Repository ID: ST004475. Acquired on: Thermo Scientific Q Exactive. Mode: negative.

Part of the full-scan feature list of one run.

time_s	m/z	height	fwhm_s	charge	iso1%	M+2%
190	94.981	9.3e5	56	-	-	-
192	130.040	6.1e5	4	-	-	-
193	130.135	5.1e5	8	1	8	-
194	131.091	3.1e6	36	1	7	-
196	130.087	4.5e7	36	-	-	-
196	155.002	2.3e6	87	1	2	-
196	161.045	7.6e5	19	1	6	-
196	126.905	7.4e5	68	-	-	-
197	73.029	5.9e5	156	-	-	-
198	255.233	1.4e6	124	-	-	-
198	130.135	5.2e5	2	-	-	-
198	311.169	4.6e5	58	-	-	-
199	245.043	5.4e5	26	-	-	-
200	130.135	5.9e5	4	1	7	-
200	212.090	5.0e5	33	1	9	-
200	116.929	4.0e5	78	-	-	-
203	283.264	8.2e5	115	-	-	-
203	130.135	5.5e5	2	-	-	-
203	131.035	4.5e5	37	-	-	-
203	128.072	3.7e5	33	-	-	-
208	130.135	4.4e5	3	-	-	-
209	130.040	4.9e5	10	-	-	-
210	148.044	1.6e6	30	1	7	5
210	130.135	4.5e5	3	-	-	-
214	130.135	4.4e5	7	-	-	-
216	130.040	4.4e5	7	-	-	-
228	79.957	6.9e5	6	-	-	-
230	124.052	6.5e5	5	-	-	-
230	123.963	6.5e5	3	-	-	-
231	125.007	4.0e5	14	-	-	-
232	124.007	5.1e7	14	1	2	5
232	79.957	1.0e6	5	-	-	-
232	271.004	9.2e5	27	1	5	8
232	249.022	8.0e5	9	1	5	8
234	206.010	4.9e5	63	-	-	-
234	180.067	3.0e6	34	1	10	-
234	123.964	4.4e5	3	-	-	-
235	124.052	6.6e5	4	-	-	-
235	122.976	4.7e5	58	-	-	-
237	124.052	4.5e5	2	-	-	-
237	123.963	4.0e5	5	-	-	-
240	182.988	8.0e5	180	-	-	-
240	124.052	4.2e5	7	-	-	-
254	160.935	4.5e5	65	-	-	-
258	225.015	5.4e5	27	1	9	-
262	104.021	7.5e5	57	-	-	-
263	121.031	7.6e5	193	-	-	-
264	134.866	4.0e5	50	-	-	-
264	126.905	6.7e5	15	-	-	-
265	208.985	4.6e5	48	-	-	-
266	105.017	1.5e6	60	-	-	-
266	119.017	7.3e5	14	1	4	-
266	124.051	5.1e5	3	-	-	-
266	179.038	4.3e5	15	1	7	-
266	116.072	2.8e7	14	1	6	-
266	79.957	7.7e5	16	-	-	-
266	195.051	3.7e5	40	-	-	-
267	119.976	3.9e6	27	1	2	5
267	123.963	4.7e5	6	-	-	-
270	146.966	1.7e6	45	-	-	-
271	146.908	4.5e5	62	-	-	-
282	237.091	6.4e5	31	-	-	-
287	180.924	6.0e5	65	-	-	-
288	126.905	4.2e5	4	-	-	-
290	126.905	4.2e5	4	-	-	-
304	125.900	2.0e6	34	-	-	-
307	141.070	3.7e5	23	-	-	-
308	185.076	7.6e6	29	1	0	1
308	245.097	3.0e6	29	1	2	2
308	74.024	1.2e6	29	-	-	-
308	105.038	7.5e5	30	-	-	-
308	149.055	6.0e5	29	-	-	-
310	248.072	5.6e6	32	-	-	-
310	379.145	2.7e6	9	-	-	-
310	223.050	1.2e6	10	-	-	-
310	136.863	9.2e5	33	-	-	-
310	167.066	8.5e5	29	-	-	-
310	378.149	6.4e5	9	-	-	-
310	118.041	1.2e6	29	-	-	-
311	221.053	3.6e6	11	-	-	-
311	134.866	3.8e6	28	-	-	-
311	92.034	1.8e6	29	-	-	-
311	127.897	8.7e5	27	-	-	-
311	116.973	5.0e5	11	-	-	-
312	123.902	5.8e6	28	1	2	75
312	132.868	3.5e6	49	-	-	-
312	123.049	8.0e5	29	-	-	-
313	136.863	8.6e5	4	-	-	-
314	86.000	1.9e6	169	-	-	-
314	105.990	1.8e6	107	-	-	-
314	140.963	4.0e5	4	-	-	-
316	141.071	3.7e5	9	-	-	-
320	136.863	7.2e5	4	-	-	-
321	141.070	4.3e5	10	-	-	-
322	140.963	4.3e5	10	-	-	-
324	223.020	6.4e5	65	-	-	-
327	141.070	4.3e5	4	1	5	-
327	155.874	6.6e5	63	-	-	-
329	201.025	1.1e6	42	-	-	-
330	217.003	2.5e6	42	-	-	-
330	117.019	1.6e6	24	1	4	-
330	119.035	1.3e6	90	-	-	-
330	136.863	7.6e5	8	-	-	-
330	129.056	6.8e5	196	-	-	-
330	87.009	5.9e5	180	1	4	-
330	145.051	5.7e5	32	-	-	-
332	281.108	2.1e6	2	1	10	-
332	126.905	9.8e5	37	-	-	-
332	263.097	9.0e6	2	1	12	4
332	147.068	2.0e6	2	1	10	-
332	147.947	1.4e6	3	1	3	44
332	233.086	9.1e5	2	-	-	-
332	103.957	4.4e5	3	-	-	-
333	132.946	7.9e5	3	-	-	-
334	156.927	4.4e6	6	-	-	-
335	143.970	6.6e5	8	-	-	-
336	156.991	3.9e8	8	1	4	8
336	352.945	2.6e7	6	1	9	21
336	254.968	2.1e7	6	1	6	14
336	450.922	1.1e7	5	1	9	25
336	548.898	3.1e6	5	1	16	34
336	142.975	1.9e6	9	1	6	9
336	434.948	1.3e6	9	1	11	20
336	646.876	1.1e6	5	1	15	45
336	130.087	9.5e5	13	-	-	-
336	408.911	7.7e5	6	1	12	24
336	744.853	4.0e5	4	1	24	40
336	356.941	3.9e5	5	-	-	-
336	336.971	2.5e6	9	1	10	14
336	310.934	7.5e5	7	-	-	-
336	532.925	6.3e5	7	1	16	29
336	506.888	3.7e5	6	1	17	43
337	157.054	3.7e6	6	-	-	-
339	238.994	2.0e6	11	-	-	-
341	157.053	1.8e6	4	-	-	-
341	216.028	5.5e5	4	-	-	-
342	147.947	1.5e6	9	1	4	48
342	108.013	4.6e5	7	-	-	-
342	103.957	4.5e5	8	-	-	-
342	83.025	2.3e6	6	1	4	-
342	157.054	9.8e5	6	-	-	-
342	126.905	9.7e5	3	-	-	-
344	157.054	8.5e5	4	-	-	-
344	146.908	4.2e5	4	-	-	-
344	140.964	3.7e5	4	-	-	-
345	123.902	3.3e6	3	1	1	32
345	105.990	1.7e6	6	-	-	-
345	86.000	1.5e6	6	-	-	-
345	132.868	1.1e6	2	-	-	-
345	126.905	9.7e5	3	-	-	-
345	105.017	6.9e5	5	-	-	-
345	112.986	6.1e5	6	-	-	-
345	134.865	6.1e5	2	-	-	-
345	127.897	4.9e5	3	-	-	-
345	114.936	3.7e5	6	-	-	-
345	118.051	3.9e6	6	1	4	-
345	156.928	5.2e5	2	-	-	-
346	143.991	2.0e6	2	-	-	-
346	119.017	1.8e6	3	1	5	-
346	203.028	7.1e5	2	-	-	-
347	320.997	4.0e6	3	1	9	7
347	200.054	3.3e6	3	-	-	-
347	179.038	1.1e6	2	-	-	-
347	403.000	3.2e6	3	1	10	8
347	485.003	2.2e6	3	1	11	8
347	567.006	1.2e6	3	-	-	-
347	649.009	8.4e5	3	1	22	-
347	364.060	3.9e5	3	-	-	-
348	141.070	1.1e7	3	1	4	-
348	222.915	6.1e5	3	-	-	-
348	304.856	5.6e5	3	-	-	-
348	731.012	5.4e5	4	-	-	-
349	141.071	8.3e6	4	1	6	-
349	127.001	3.3e6	20	1	6	-
349	116.973	1.4e6	13	-	-	-
349	850.023	5.1e5	12	-	-	-
349	223.020	1.8e8	16	-	-	-
349	142.020	3.9e7	21	1	2	-
349	127.997	2.3e6	19	-	-	-
349	387.268	1.1e6	5	1	9	-
349	209.004	7.7e5	14	-	-	-
349	469.352	5.4e5	4	-	-	-
350	305.023	2.3e8	14	1	9	2
350	387.026	1.8e8	13	1	11	-
350	469.029	1.0e8	12	1	13	3
350	551.032	6.4e7	11	1	14	3
350	633.035	3.9e7	10	1	15	4
350	715.038	2.6e7	10	1	18	5
350	797.041	1.4e7	8	1	20	5
350	879.044	7.9e6	8	1	22	-
350	756.040	2.2e6	7	2	49	-
350	797.543	1.3e6	8	1	15	-
350	291.007	1.1e6	14	1	9	-
350	373.010	8.7e5	13	1	8	-
350	961.548	6.4e5	9	-	-	-
350	715.540	6.2e5	7	-	-	-
350	674.037	1.1e6	4	2	44	-
350	468.704	6.9e5	7	1	9	-
350	455.014	4.9e5	11	-	-	-
351	838.042	2.4e6	8	2	51	-
351	386.783	1.4e6	7	1	7	-
351	686.018	6.0e5	15	-	-	-
351	118.970	4.1e5	17	-	-	-
351	144.024	4.1e5	19	-	-	-
352	961.046	4.2e6	7	1	25	5
352	920.045	2.1e6	7	2	61	-
352	222.913	1.8e6	6	1	4	-
352	879.546	1.4e6	7	2	125	-
352	881.049	4.4e5	8	-	-	-
352	550.618	4.2e5	7	-	-	-
352	140.963	1.1e7	7	1	5	-
352	308.031	4.4e5	11	-	-	-
353	143.021	8.1e6	20	-	-	-
353	389.030	3.2e6	13	1	12	-
353	224.023	1.1e7	17	1	20	2
353	82.003	4.2e5	4	-	-	-
354	141.017	8.6e8	21	-	-	-
354	469.356	6.0e5	10	-	-	-
354	891.024	3.8e5	8	1	38	-
354	305.194	1.9e6	10	1	9	-
354	387.271	1.2e6	10	1	9	-
354	768.020	7.9e5	8	-	-	-
354	727.019	6.8e5	15	2	49	-
354	903.005	6.6e5	17	-	-	-
354	809.022	6.6e5	14	2	53	-
355	223.127	1.7e6	10	-	-	-
356	821.002	8.4e5	10	-	-	-
357	304.850	9.8e5	5	-	-	-
357	386.779	6.0e5	5	-	-	-
357	645.016	5.1e5	6	-	-	-
357	985.007	5.4e5	17	-	-	-
358	410.987	8.3e5	15	-	-	-
358	140.992	4.1e5	7	-	-	-
358	574.993	8.8e5	19	1	18	-
358	119.017	7.4e5	4	-	-	-
358	446.063	6.0e5	15	-	-	-
359	427.018	1.6e6	15	-	-	-
359	739.000	8.3e5	19	1	21	-
359	492.990	7.6e5	14	-	-	-
360	200.054	3.4e6	16	1	8	-
360	345.016	2.7e6	15	-	-	-
360	656.996	1.0e6	18	1	23	-
360	509.021	8.8e5	19	-	-	-
360	282.057	8.0e5	16	1	14	-
360	364.060	7.5e5	15	1	10	-
361	181.009	1.4e6	15	-	-	-
361	99.006	7.3e5	9	-	-	-
361	141.041	5.6e5	9	-	-	-
361	138.988	4.6e5	28	-	-	-
361	263.012	1.8e6	15	1	10	-
361	119.017	1.0e6	3	-	-	-
361	141.966	4.0e5	7	3	25	-
362	156.991	1.2e6	7	-	-	-
362	305.191	6.1e5	5	-	-	-
363	140.963	6.9e6	5	-	-	-
363	141.070	7.5e6	3	-	-	-
363	299.006	5.2e5	24	-	-	-
363	304.854	4.4e5	7	-	-	-
364	222.914	5.7e5	7	-	-	-
365	141.035	5.3e5	5	-	-	-
365	74.024	5.0e5	5	-	-	-
367	99.006	7.5e5	12	-	-	-
367	145.062	7.3e5	3	-	-	-
367	105.989	6.9e5	5	-	-	-
368	179.038	1.5e6	8	1	5	-
368	390.001	4.1e5	7	-	-	-
368	389.291	3.9e5	71	-	-	-
368	118.051	2.7e6	18	1	5	-
368	119.017	2.2e6	8	1	5	3
368	156.028	1.2e6	6	-	-	-
369	141.071	5.1e6	8	-	-	-
369	143.991	3.6e6	5	1	3	-
369	203.028	9.3e5	3	-	-	-
369	227.065	7.5e5	22	1	8	-
371	103.957	5.6e5	32	-	-	-
371	147.946	2.0e6	30	1	3	42
372	126.905	1.3e6	7	-	-	-
372	125.899	9.1e5	5	-	-	-
372	114.936	6.7e5	6	-	-	-
373	230.039	3.9e5	8	-	-	-
374	146.966	7.7e6	6	-	-	-
374	105.017	1.3e6	19	-	-	-
374	74.024	1.1e6	17	1	3	-
374	104.021	6.5e5	20	-	-	-
375	141.071	1.8e6	4	-	-	-
376	116.929	4.7e5	15	-	-	-
376	134.866	4.6e5	6	-	-	-
377	156.991	1.9e6	29	-	-	-
377	160.935	4.9e5	14	-	-	-
377	140.964	1.4e6	4	-	-	-
378	86.000	1.3e6	66	-	-	-
378	117.019	1.1e6	8	1	4	-
381	140.964	1.1e6	6	-	-	-
382	114.936	9.4e5	12	-	-	-
382	127.051	5.2e5	18	-	-	-
383	145.062	7.9e6	17	1	6	1
384	195.051	2.7e6	12	1	7	2
384	87.009	4.5e5	167	-	-	-
386	201.025	1.1e6	27	1	6	-
386	146.908	1.0e6	75	-	-	-
386	171.958	9.4e5	70	1	4	45
386	141.071	8.5e5	8	-	-	-
387	125.900	8.3e6	78	-	-	-
387	217.003	3.1e6	26	1	7	1
387	140.964	7.9e5	2	-	-	-
387	180.923	7.5e5	15	-	-	-
387	145.051	5.0e5	14	-	-	-
387	148.906	4.5e5	75	-	-	-
388	123.902	1.1e7	79	-	-	-
388	127.897	1.6e6	79	1	2	-
388	155.874	9.9e5	11	-	-	-
388	132.868	3.2e6	16	-	-	-
389	134.866	3.3e6	7	-	-	-
389	136.863	7.9e5	18	-	-	-
389	103.004	3.9e5	12	-	-	-
389	221.800	3.9e5	59	-	-	-
394	104.035	2.1e6	24	-	-	-
394	145.014	7.0e6	7	1	6	1
394	101.024	1.6e6	7	1	6	-
397	140.964	3.9e5	4	-	-	-
398	140.963	4.1e5	4	-	-	-
398	141.071	4.3e5	7	-	-	-
400	141.071	4.1e5	4	-	-	-
401	141.070	4.4e5	2	-	-	-
403	140.963	4.5e5	5	-	-	-
403	115.004	4.9e6	8	1	5	1
403	134.018	9.8e5	16	-	-	-
404	114.936	9.8e5	70	-	-	-
404	71.014	4.9e5	8	-	-	-
405	133.014	2.1e7	17	-	-	-
407	316.117	2.9e6	15	1	10	-
407	242.080	1.2e6	15	-	-	-
407	223.798	4.4e5	58	-	-	-
407	141.071	4.0e5	5	-	-	-
407	165.019	3.9e5	20	1	9	-
408	141.071	4.4e5	7	-	-	-
409	174.088	8.9e5	19	-	-	-
409	116.935	4.8e5	85	-	-	-
410	131.083	1.0e6	18	1	6	-
410	105.017	4.9e5	128	-	-	-
411	131.035	4.2e5	49	-	-	-
411	140.963	4.0e5	9	-	-	-
411	212.835	3.7e5	64	-	-	-
413	182.989	6.3e5	563	-	-	-
414	141.071	3.8e5	2	-	-	-
414	251.071	1.6e6	7	1	8	4
416	141.071	4.0e5	5	-	-	-
423	214.049	2.7e6	16	1	6	1
424	140.963	3.9e5	4	1	5	-
424	188.056	1.9e6	7	1	8	1
425	161.046	3.7e5	48	-	-	-
426	141.070	3.8e5	3	-	-	-
429	401.130	9.5e5	19	1	14	-
431	117.020	9.6e6	7	1	4	1
431	73.029	9.9e5	20	1	4	-
432	239.077	6.5e5	17	1	9	-
432	141.070	3.8e5	9	-	-	-
433	179.056	9.9e5	18	-	-	-
433	140.963	3.8e5	7	-	-	-
435	147.030	1.0e6	11	1	5	-
441	140.963	3.7e5	5	1	5	-
445	103.004	8.2e5	64	-	-	-
448	168.028	4.5e5	17	-	-	-
449	146.046	1.1e7	12	1	6	1
449	102.056	1.3e6	12	1	5	-
450	128.035	1.4e6	12	1	5	-
451	98.025	3.4e6	15	1	5	-
452	132.965	5.5e5	12	-	-	-
456	133.064	7.0e5	9	1	4	-
457	306.077	1.3e7	16	1	11	5
457	328.058	1.0e6	20	-	-	-
458	133.014	5.6e7	15	1	5	1
458	115.004	3.6e6	15	1	5	-
458	71.014	3.7e5	9	-	-	-
461	114.936	5.6e5	5	-	-	-
466	132.030	1.2e6	26	1	5	1
491	114.936	7.4e5	29	-	-	-
491	140.964	3.7e5	7	-	-	-
493	141.071	3.8e5	7	-	-	-
495	114.936	7.6e5	4	-	-	-
497	140.963	4.0e5	4	-	-	-
499	141.071	3.9e5	5	1	5	-
500	171.958	7.1e5	66	-	-	-
501	155.874	3.9e5	56	-	-	-
501	125.900	6.4e6	75	-	-	-
501	114.936	7.7e5	47	-	-	-
501	141.071	3.8e5	4	-	-	-
502	140.963	4.0e5	4	1	5	-
504	132.868	9.3e5	54	-	-	-
504	134.865	4.5e5	60	-	-	-
504	96.960	5.9e6	7	-	-	-
504	141.070	3.7e5	4	-	-	-
510	149.945	4.1e5	57	-	-	-
510	140.963	3.7e5	7	-	-	-
514	346.056	6.4e5	8	1	11	-
516	382.550	8.5e5	7	2	24	-
518	606.074	4.3e5	7	1	17	4
524	662.102	1.1e6	8	1	21	5
527	147.947	8.7e5	57	-	-	-
531	160.936	5.2e5	17	-	-	-
